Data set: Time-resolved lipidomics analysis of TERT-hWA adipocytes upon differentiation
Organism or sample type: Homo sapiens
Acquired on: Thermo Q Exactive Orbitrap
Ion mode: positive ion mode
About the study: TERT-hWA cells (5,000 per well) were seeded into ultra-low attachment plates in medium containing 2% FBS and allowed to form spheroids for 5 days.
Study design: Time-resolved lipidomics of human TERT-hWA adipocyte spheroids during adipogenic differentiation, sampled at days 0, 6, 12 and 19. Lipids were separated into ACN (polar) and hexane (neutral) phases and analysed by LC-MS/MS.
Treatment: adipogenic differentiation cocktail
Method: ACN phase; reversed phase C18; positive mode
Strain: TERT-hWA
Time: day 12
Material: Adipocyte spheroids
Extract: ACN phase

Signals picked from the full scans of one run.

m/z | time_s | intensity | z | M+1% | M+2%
890.788 | 1978 | 1.4e4 | - | - | -
341.934 | 1978 | 1.4e4 | - | - | -
371.886 | 1978 | 1.3e4 | - | - | -
646.792 | 1981 | 4.7e4 | - | - | -
494.831 | 1981 | 4.0e4 | - | - | -
550.852 | 1981 | 3.5e4 | - | - | -
628.860 | 1981 | 2.8e4 | - | - | -
448.828 | 1981 | 2.7e4 | - | - | -
686.827 | 1981 | 2.7e4 | - | - | -
770.793 | 1981 | 1.8e4 | - | - | -
274.943 | 1981 | 1.5e4 | - | - | -
644.834 | 1981 | 1.5e4 | - | - | -
466.879 | 1981 | 1.4e4 | - | - | -
564.816 | 1981 | 1.4e4 | - | - | -
370.878 | 1981 | 1.3e4 | - | - | -
256.264 | 1981 | 1.2e4 | - | - | -
330.904 | 1981 | 1.0e4 | - | - | -
314.847 | 1981 | 1.0e4 | - | - | -
453.862 | 1981 | 1.0e4 | - | - | -
510.816 | 1984 | 7.8e4 | - | - | -
578.804 | 1984 | 5.5e4 | - | - | -
414.878 | 1984 | 4.7e4 | 1 | 20 | -
482.865 | 1984 | 4.1e4 | - | - | -
562.819 | 1984 | 3.2e4 | - | - | -
380.840 | 1984 | 3.0e4 | - | - | -
312.852 | 1984 | 2.4e4 | - | - | -
458.802 | 1984 | 1.7e4 | - | - | -
692.783 | 1984 | 1.6e4 | - | - | -
636.763 | 1984 | 1.6e4 | - | - | -
720.736 | 1984 | 1.4e4 | - | - | -
704.750 | 1984 | 1.2e4 | - | - | -
472.837 | 1984 | 1.1e4 | - | - | -
398.892 | 1984 | 1.1e4 | - | - | -
377.842 | 1984 | 1.0e4 | - | - | -
584.761 | 1986 | 2.4e4 | - | - | -
652.749 | 1986 | 1.7e4 | - | - | -
526.790 | 1986 | 1.4e4 | - | - | -
537.168 | 1986 | 1.4e4 | - | - | -
760.769 | 1986 | 1.1e4 | - | - | -
351.855 | 1986 | 1.0e4 | - | - | -
390.814 | 1989 | 1.8e4 | - | - | -
776.750 | 1989 | 1.3e4 | - | - | -
454.784 | 1989 | 1.3e4 | - | - | -
538.879 | 1989 | 1.2e4 | - | - | -
262.916 | 1989 | 1.0e4 | - | - | -
346.890 | 1992 | 6.5e4 | - | - | -
278.902 | 1992 | 6.2e4 | 1 | 15 | -
404.849 | 1992 | 1.2e4 | - | - | -
650.791 | 1992 | 1.2e4 | - | - | -
352.846 | 1995 | 4.1e4 | - | - | -
330.864 | 1995 | 3.1e4 | - | - | -
420.834 | 1995 | 2.8e4 | - | - | -
488.820 | 1995 | 2.0e4 | - | - | -
472.796 | 1995 | 1.6e4 | - | - | -
470.892 | 1995 | 1.4e4 | - | - | -
309.855 | 1995 | 9.6e3 | - | - | -
270.972 | 1997 | 2.8e4 | - | - | -
404.808 | 1997 | 1.0e4 | - | - | -
428.798 | 1997 | 9.9e3 | - | - | -
476.848 | 2000 | 1.6e4 | - | - | -
386.796 | 2000 | 1.5e4 | - | - | -
285.891 | 2000 | 1.1e4 | - | - | -
482.804 | 2000 | 1.1e4 | - | - | -
612.824 | 2000 | 1.0e4 | - | - | -
251.941 | 2000 | 8.3e3 | - | - | -
508.740 | 2000 | 7.8e3 | - | - | -
402.904 | 2003 | 2.1e4 | - | - | -
646.730 | 2003 | 1.2e4 | - | - | -
280.899 | 2003 | 1.1e4 | - | - | -
298.187 | 2003 | 8.4e3 | - | - | -
418.245 | 2003 | 7.9e3 | - | - | -
408.860 | 2005 | 9.7e3 | - | - | -
688.683 | 2005 | 9.3e3 | - | - | -
464.287 | 2005 | 9.0e3 | - | - | -
258.930 | 2008 | 1.3e4 | - | - | -
334.916 | 2011 | 1.5e4 | - | - | -
283.867 | 2011 | 1.1e4 | - | - | -
316.930 | 2011 | 9.0e3 | - | - | -
420.902 | 2011 | 8.9e3 | - | - | -
442.884 | 2011 | 8.7e3 | - | - | -
342.265 | 2011 | 7.1e3 | - | - | -
638.703 | 2014 | 1.1e4 | - | - | -
497.833 | 2014 | 8.2e3 | - | - | -
312.166 | 2016 | 1.2e4 | - | - | -
298.247 | 2016 | 9.1e3 | - | - | -
518.752 | 2019 | 2.0e4 | - | - | -
498.783 | 2019 | 1.5e4 | - | - | -
279.033 | 2019 | 1.3e4 | - | - | -
338.218 | 2019 | 9.2e3 | - | - | -
622.739 | 2022 | 1.3e4 | - | - | -
704.649 | 2022 | 1.3e4 | - | - | -
550.788 | 2022 | 1.1e4 | - | - | -
376.821 | 2022 | 1.0e4 | - | - | -
362.255 | 2022 | 1.0e4 | - | - | -
372.239 | 2022 | 8.4e3 | - | - | -
330.020 | 2022 | 8.1e3 | - | - | -
262.202 | 2022 | 7.4e3 | - | - | -
458.861 | 2025 | 1.9e4 | - | - | -
566.771 | 2025 | 1.7e4 | - | - | -
416.908 | 2025 | 1.5e4 | - | - | -
360.906 | 2025 | 1.1e4 | - | - | -
346.260 | 2025 | 1.1e4 | - | - | -
389.947 | 2025 | 1.0e4 | - | - | -
356.850 | 2027 | 1.2e4 | - | - | -
358.223 | 2027 | 1.1e4 | - | - | -
514.756 | 2027 | 1.1e4 | - | - | -
260.002 | 2027 | 1.0e4 | - | - | -
267.269 | 2027 | 8.5e3 | - | - | -
414.776 | 2027 | 8.4e3 | - | - | -
439.830 | 2030 | 1.4e4 | - | - | -
578.690 | 2030 | 1.1e4 | - | - | -
402.250 | 2030 | 1.0e4 | - | - | -
296.875 | 2030 | 1.0e4 | - | - | -
341.862 | 2030 | 1.0e4 | - | - | -
293.211 | 2030 | 8.5e3 | - | - | -
373.900 | 2030 | 8.3e3 | - | - | -
766.664 | 2030 | 7.7e3 | - | - | -
342.963 | 2033 | 1.2e4 | - | - | -
556.708 | 2033 | 1.1e4 | - | - | -
433.820 | 2033 | 1.1e4 | - | - | -
282.208 | 2033 | 9.8e3 | - | - | -
354.937 | 2033 | 9.7e3 | - | - | -
652.687 | 2033 | 8.0e3 | - | - | -
378.213 | 2036 | 1.1e4 | - | - | -
600.673 | 2036 | 1.1e4 | - | - | -
624.734 | 2036 | 9.9e3 | - | - | -
726.632 | 2038 | 1.1e4 | - | - | -
504.746 | 2038 | 1.0e4 | - | - | -
316.003 | 2038 | 9.5e3 | - | - | -
356.244 | 2038 | 9.3e3 | - | - | -
568.715 | 2041 | 1.0e4 | - | - | -
306.265 | 2041 | 8.5e3 | - | - | -
345.861 | 2041 | 8.2e3 | - | - | -
496.769 | 2044 | 1.5e4 | - | - | -
660.685 | 2044 | 1.3e4 | - | - | -
328.285 | 2044 | 1.1e4 | - | - | -
315.909 | 2044 | 1.0e4 | - | - | -
329.889 | 2047 | 1.2e4 | - | - | -
526.767 | 2047 | 1.0e4 | - | - | -
368.265 | 2047 | 9.6e3 | - | - | -
453.801 | 2049 | 1.1e4 | - | - | -
290.285 | 2049 | 1.1e4 | - | - | -
409.850 | 2049 | 9.6e3 | - | - | -
656.746 | 2049 | 9.2e3 | - | - | -
313.162 | 2049 | 8.0e3 | - | - | -
446.766 | 2052 | 1.3e4 | - | - | -
370.819 | 2052 | 1.0e4 | - | - | -
282.171 | 2052 | 9.9e3 | - | - | -
634.758 | 2055 | 1.5e4 | - | - | -
526.729 | 2055 | 1.3e4 | - | - | -
428.797 | 2055 | 9.0e3 | - | - | -
388.235 | 2058 | 9.8e3 | - | - | -
329.325 | 2058 | 9.3e3 | - | - | -
378.901 | 2063 | 9.6e3 | - | - | -
386.254 | 2066 | 9.4e3 | - | - | -
310.275 | 2069 | 1.0e4 | - | - | -
282.208 | 2069 | 9.7e3 | - | - | -
582.743 | 2071 | 1.2e4 | - | - | -
338.254 | 2071 | 1.1e4 | - | - | -
298.247 | 2071 | 8.8e3 | - | - | -
274.238 | 2082 | 9.2e3 | - | - | -
459.818 | 2082 | 8.3e3 | - | - | -
